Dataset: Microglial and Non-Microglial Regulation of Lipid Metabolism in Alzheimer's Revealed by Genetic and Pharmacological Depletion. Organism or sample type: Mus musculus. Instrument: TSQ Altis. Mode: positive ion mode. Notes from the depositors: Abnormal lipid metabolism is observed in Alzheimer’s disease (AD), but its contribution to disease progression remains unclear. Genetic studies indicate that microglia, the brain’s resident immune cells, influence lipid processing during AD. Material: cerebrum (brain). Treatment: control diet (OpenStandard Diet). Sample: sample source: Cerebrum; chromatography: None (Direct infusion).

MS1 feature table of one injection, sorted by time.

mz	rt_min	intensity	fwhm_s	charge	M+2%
990.1	0.45	1.1e5	27	-	-
542.6	0.67	1.2e5	9	-	-
974.3	0.72	1.1e5	8	-	-
960.1	0.75	1.0e5	259	-	-
878.2	0.83	1.2e5	6	-	-
961.1	0.92	1.1e5	247	-	-
963.0	0.92	1.1e5	6	-	-
995.2	0.97	1.2e5	249	1	-
962.6	0.97	1.2e5	247	-	-
953.3	0.97	1.2e5	245	-	-
713.1	0.97	1.0e5	248	-	-
993.3	0.99	1.2e5	257	-	-
967.5	0.99	1.1e5	255	-	-
869.4	5.05	8.7e4	262	-	-
852.1	5.06	1.0e5	8	-	-
634.7	5.08	9.7e4	6	-	-
910.5	5.08	7.5e4	9	-	-
946.2	5.08	7.4e4	5	-	-
691.4	5.09	1.1e5	8	-	-
927.2	5.09	1.0e5	5	-	-
883.4	5.09	7.7e4	259	-	-
967.0	5.09	7.5e4	250	-	-
992.8	5.09	6.1e4	6	-	-
686.9	5.10	1.2e5	22	-	-
645.8	5.10	1.2e5	8	-	-
677.6	5.10	1.0e5	6	-	-
664.2	5.10	8.8e4	8	-	-
896.1	5.10	8.7e4	4	-	-
662.2	5.10	8.0e4	7	-	-
640.1	5.10	6.2e4	6	-	-
972.1	5.10	6.0e4	6	-	-
965.1	5.10	5.8e4	8	-	-
844.3	5.12	1.1e5	251	-	-
866.5	5.12	8.7e4	6	-	-
989.3	5.13	5.9e4	4	-	-
874.8	5.14	8.8e4	27	-	-
980.9	5.14	8.3e4	5	-	-
706.1	5.14	8.0e4	6	-	-
932.7	5.14	7.9e4	6	-	-
870.3	5.17	1.1e5	15	-	-
